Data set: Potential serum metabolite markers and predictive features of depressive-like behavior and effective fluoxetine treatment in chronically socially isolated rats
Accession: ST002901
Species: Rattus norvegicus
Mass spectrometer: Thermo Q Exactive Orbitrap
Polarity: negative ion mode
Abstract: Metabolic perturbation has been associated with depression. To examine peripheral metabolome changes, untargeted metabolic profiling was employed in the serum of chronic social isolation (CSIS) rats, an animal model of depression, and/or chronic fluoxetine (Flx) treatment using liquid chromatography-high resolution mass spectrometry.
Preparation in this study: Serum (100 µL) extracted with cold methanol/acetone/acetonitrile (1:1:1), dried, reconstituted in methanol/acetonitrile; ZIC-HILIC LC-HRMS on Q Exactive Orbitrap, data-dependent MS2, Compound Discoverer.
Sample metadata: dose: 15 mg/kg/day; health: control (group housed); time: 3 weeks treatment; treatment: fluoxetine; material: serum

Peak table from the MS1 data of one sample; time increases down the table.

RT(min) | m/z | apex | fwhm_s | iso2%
15.71 | 134.8663 | 2.4e5 | 43 | -
15.71 | 302.1469 | 2.3e5 | 13 | -
15.71 | 238.9499 | 1.6e4 | 36 | -
15.71 | 159.8704 | 1.2e4 | 30 | -
15.71 | 115.0221 | 1.1e4 | 86 | -
15.71 | 269.0255 | 8.3e3 | 20 | -
15.77 | 132.8691 | 4.0e5 | 33 | -
15.77 | 186.1256 | 2.3e5 | 13 | -
15.77 | 172.1102 | 1.9e5 | 13 | -
15.77 | 145.0994 | 1.4e5 | 13 | -
15.77 | 136.8644 | 1.1e5 | 40 | -
15.77 | 155.8753 | 7.0e4 | 43 | -
15.77 | 89.0350 | 4.4e4 | 16 | -
15.77 | 89.0153 | 3.9e4 | 26 | -
15.77 | 207.9318 | 2.7e4 | 17 | -
15.77 | 255.1077 | 2.7e4 | 16 | -
15.77 | 469.7808 | 2.3e4 | 30 | -
15.77 | 660.7091 | 1.8e4 | 26 | -
15.77 | 348.8591 | 1.7e4 | 16 | -
15.77 | 249.9420 | 1.2e4 | 33 | -
15.77 | 80.9172 | 9.4e3 | 149 | -
15.82 | 160.8431 | 5.2e5 | 13 | -
15.82 | 162.8402 | 4.7e5 | 13 | 28
15.82 | 146.9398 | 3.4e5 | 72 | -
15.82 | 116.9085 | 1.8e5 | 43 | -
15.82 | 187.8618 | 1.3e5 | 13 | -
15.82 | 201.1252 | 1.0e5 | 13 | -
15.82 | 178.9212 | 8.5e4 | 20 | -
15.82 | 189.8589 | 7.6e4 | 13 | -
15.82 | 126.8823 | 5.3e4 | 36 | -
15.82 | 336.8586 | 5.0e4 | 46 | -
15.82 | 188.9500 | 4.7e4 | 46 | -
15.82 | 170.8718 | 4.1e4 | 33 | -
15.82 | 128.8794 | 4.0e4 | 23 | -
15.82 | 159.8797 | 3.9e4 | 13 | -
15.82 | 144.9605 | 3.6e4 | 33 | -
15.82 | 172.8686 | 3.4e4 | 20 | -
15.82 | 214.8977 | 3.3e4 | 13 | -
15.82 | 157.8730 | 3.3e4 | 46 | -
15.82 | 158.8478 | 3.3e4 | 13 | -
15.82 | 141.8692 | 2.6e4 | 10 | -
15.82 | 180.9184 | 2.3e4 | 20 | -
15.82 | 180.9005 | 2.3e4 | 30 | -
15.82 | 197.8906 | 2.0e4 | 16 | -
15.82 | 138.8614 | 1.9e4 | 33 | -
15.82 | 216.8944 | 1.9e4 | 13 | -
15.82 | 166.8342 | 1.8e4 | 17 | -
15.82 | 207.9190 | 1.8e4 | 23 | -
15.82 | 170.8342 | 1.6e4 | 16 | -
15.82 | 196.8856 | 1.5e4 | 16 | -
15.82 | 191.9293 | 1.3e4 | 40 | -
15.82 | 240.9112 | 1.2e4 | 33 | -
15.82 | 183.8489 | 1.1e4 | 10 | -
15.82 | 143.8662 | 1.0e4 | 17 | -
15.82 | 172.8312 | 9.5e3 | 20 | -
15.82 | 136.9110 | 8.9e3 | 40 | -
15.82 | 182.8975 | 8.5e3 | 23 | -
15.82 | 98.9079 | 8.5e3 | 43 | -
15.88 | 231.9320 | 2.1e5 | 46 | -
15.88 | 203.1045 | 9.8e4 | 13 | -
15.88 | 98.9568 | 6.0e4 | 26 | -
15.88 | 202.1205 | 5.6e4 | 13 | -
15.88 | 164.9484 | 3.5e4 | 20 | -
15.88 | 187.9426 | 3.0e4 | 56 | -
15.88 | 216.9099 | 2.2e4 | 13 | -
15.88 | 297.1201 | 2.2e4 | 16 | -
15.88 | 186.9303 | 2.2e4 | 13 | -
15.88 | 229.9527 | 2.1e4 | 46 | -
15.88 | 254.9170 | 1.9e4 | 13 | -
15.88 | 208.9743 | 1.4e4 | 16 | -
15.88 | 154.9199 | 1.2e4 | 13 | -
15.88 | 127.0049 | 1.2e4 | 56 | -
15.88 | 63.9925 | 1.0e4 | 79 | -
15.88 | 181.9385 | 8.9e3 | 16 | -
15.93 | 274.1409 | 4.8e5 | 13 | -
15.93 | 187.1208 | 4.6e5 | 23 | -
15.93 | 128.9343 | 2.9e5 | 59 | -
15.93 | 86.0002 | 1.7e5 | 66 | -
15.93 | 296.1226 | 4.3e4 | 13 | -
15.93 | 160.8979 | 2.8e4 | 136 | -
15.93 | 294.1792 | 1.1e4 | 119 | -
15.93 | 218.9827 | 9.3e3 | 50 | -
15.99 | 126.9372 | 4.3e5 | 26 | -
15.99 | 89.0341 | 4.2e4 | 36 | -
15.99 | 89.0315 | 3.3e4 | 43 | -
16.04 | 75.0090 | 3.8e5 | 40 | -
16.04 | 137.0363 | 5.9e4 | 13 | -
16.09 | 235.9264 | 1.9e5 | 23 | -
16.09 | 352.8535 | 5.9e4 | 16 | -
16.09 | 212.0214 | 5.9e4 | 23 | -
16.09 | 274.0114 | 5.7e4 | 20 | -
16.09 | 222.0377 | 3.8e4 | 13 | -
16.09 | 209.9977 | 3.6e4 | 16 | -
16.09 | 207.9318 | 2.4e4 | 20 | -
16.09 | 469.7806 | 2.2e4 | 23 | -
16.09 | 214.0184 | 2.1e4 | 20 | -
16.09 | 176.0571 | 1.2e4 | 49 | -
16.09 | 94.0395 | 1.2e4 | 216 | -
16.09 | 215.0103 | 9.5e3 | 86 | -
16.15 | 162.0711 | 5.0e5 | 13 | -
